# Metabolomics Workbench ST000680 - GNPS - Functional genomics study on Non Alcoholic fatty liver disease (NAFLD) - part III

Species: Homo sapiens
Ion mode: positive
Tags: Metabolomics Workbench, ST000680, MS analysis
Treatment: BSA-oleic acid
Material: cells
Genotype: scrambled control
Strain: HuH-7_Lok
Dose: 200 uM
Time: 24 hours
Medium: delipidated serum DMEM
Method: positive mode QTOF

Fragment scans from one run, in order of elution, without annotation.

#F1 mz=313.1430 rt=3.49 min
91.0545 75
121.0285 4
149.0230 100
205.0839 41
296.1909 5
313.1459 55

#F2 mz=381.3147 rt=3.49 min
102.1278 49
103.0843 7
103.1312 25
157.1034 9
181.0943 7
183.1188 13
208.1225 6
235.1509 7
260.9561 8
363.3008 100

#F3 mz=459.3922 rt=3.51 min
59.0630 28
88.1113 13
232.2090 13
301.1382 100
399.2654 14
424.3653 11
441.3588 11
441.3777 14
442.3394 14
459.3910 98

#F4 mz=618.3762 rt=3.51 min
88.1148 22
517.3212 10
583.4003 8
618.3685 100

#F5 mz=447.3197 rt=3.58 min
59.0627 45
149.0231 16
384.3392 9
387.3134 24
406.3115 16
412.3593 27
429.0798 8
429.3601 11
429.3827 17
447.3222 100

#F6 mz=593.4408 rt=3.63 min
133.0835 3
205.0882 2
279.1658 5
533.3081 3
533.3726 3
575.2710 6
575.3227 3
576.3500 14
584.9288 13
593.4356 100

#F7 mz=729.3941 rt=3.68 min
59.0627 3
184.0708 2
401.3404 3
420.2034 4
476.2744 4
656.3767 3
667.2402 3
667.2730 3
669.2579 2
729.3997 100

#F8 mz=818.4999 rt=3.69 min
401.3395 100
800.5381 4
801.6711 26

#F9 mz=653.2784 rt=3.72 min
329.0938 2
385.1589 2
409.0609 2
485.0946 2
541.1534 12
597.2177 23
636.3104 2
636.3326 1
653.2788 100

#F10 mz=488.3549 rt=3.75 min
88.1151 6
159.1190 3
367.3320 19
383.3554 6
399.3040 15
402.3374 4
453.3295 3
453.3495 7
471.3245 4
488.3532 100

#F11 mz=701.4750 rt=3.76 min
184.0706 4
240.9852 5
301.1400 100
641.3068 6
660.2737 20
660.3166 8

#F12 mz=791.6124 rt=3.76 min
113.1308 5
149.0227 18
184.0715 10
279.1537 9
391.2834 100
401.3426 12
606.5359 9
632.4987 8
773.5208 7
773.5513 8

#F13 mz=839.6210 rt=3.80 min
439.2977 100
839.6219 55

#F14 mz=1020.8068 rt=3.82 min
384.3730 17
620.4774 30
789.8188 19
820.6082 22
820.6375 100
820.6687 22
821.1624 35
960.5627 28
962.7867 37
1003.5999 16

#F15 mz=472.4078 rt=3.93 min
59.0611 31
102.1260 16
301.1451 20
315.1828 10
383.3493 8
413.2689 100
414.2625 46
414.2763 48
437.3666 8
455.3570 25

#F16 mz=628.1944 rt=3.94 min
207.0296 10
223.0629 23
266.9974 20
281.0485 19
341.0137 10
355.0694 83
371.1006 100
429.0953 11
445.1225 32
628.1952 91

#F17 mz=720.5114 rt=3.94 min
184.0724 22
185.0779 1
313.1406 3
391.2721 1
391.2933 2
605.5433 2
702.4909 3
702.5120 1
702.5416 1
720.5165 100

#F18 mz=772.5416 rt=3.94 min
133.0869 1
184.0731 15
413.2774 2
613.4495 2
613.4827 2
631.4879 3
754.5341 29
755.5799 2
755.6207 2
772.5453 100

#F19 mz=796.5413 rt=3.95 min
184.0723 12
613.4713 4
637.4858 5
655.4872 3
737.4496 1
737.4871 2
738.6701 2
778.5260 13
778.5513 8
796.5342 100

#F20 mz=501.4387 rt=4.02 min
59.0631 21
111.0915 48
184.0790 3
400.3238 4
441.3289 11
443.3270 5
443.3488 4
466.4181 3
484.2932 3
501.4395 100

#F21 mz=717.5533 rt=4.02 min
177.0886 2
184.0728 20
391.2715 1
392.2922 1
682.4882 1
699.5187 1
717.5450 100

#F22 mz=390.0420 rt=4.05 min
129.0577 11
131.0552 11
149.0242 100
167.0282 22
167.0371 20
279.1649 73
355.1713 23
355.2804 23
373.3052 6
373.3229 12

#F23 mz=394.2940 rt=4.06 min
149.0235 58
150.0260 88
151.0277 100
152.0292 38
168.0383 11
169.0384 15
170.0406 8
281.1651 9
282.1665 11
394.2918 78

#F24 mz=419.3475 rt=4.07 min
149.0228 4
289.2596 4
356.3342 5
365.3199 47
383.3281 78
384.3276 30
384.3570 5
401.3236 6
401.3540 5
402.3442 100

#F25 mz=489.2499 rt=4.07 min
99.0918 4
160.9928 5
169.0887 3
204.9775 16
273.1138 7
317.1030 43
335.1130 4
377.1247 12
489.2508 100

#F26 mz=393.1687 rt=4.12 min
71.0872 5
149.0230 100
150.0262 90
151.0279 55
167.0333 13
168.0367 13
169.0383 10
280.1613 9
281.1637 12

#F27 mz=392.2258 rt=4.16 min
71.0875 4
149.0232 100
150.0264 54
167.0336 15
168.0369 8
279.1584 5
280.1620 10

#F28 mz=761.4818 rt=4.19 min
184.0728 11
219.1728 44
602.4768 2
602.5032 3
743.4918 3
743.5482 8
744.4530 4
761.4912 100

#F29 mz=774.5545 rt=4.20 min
184.0713 11
384.3882 1
615.4932 2
633.4904 1
756.5476 21
772.0790 1
774.5559 100

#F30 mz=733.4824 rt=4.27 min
184.0721 95
413.2849 11
492.2142 100
548.2780 67
574.4820 22
592.5024 14
604.3312 41
604.3466 29
660.3787 12
715.5050 78
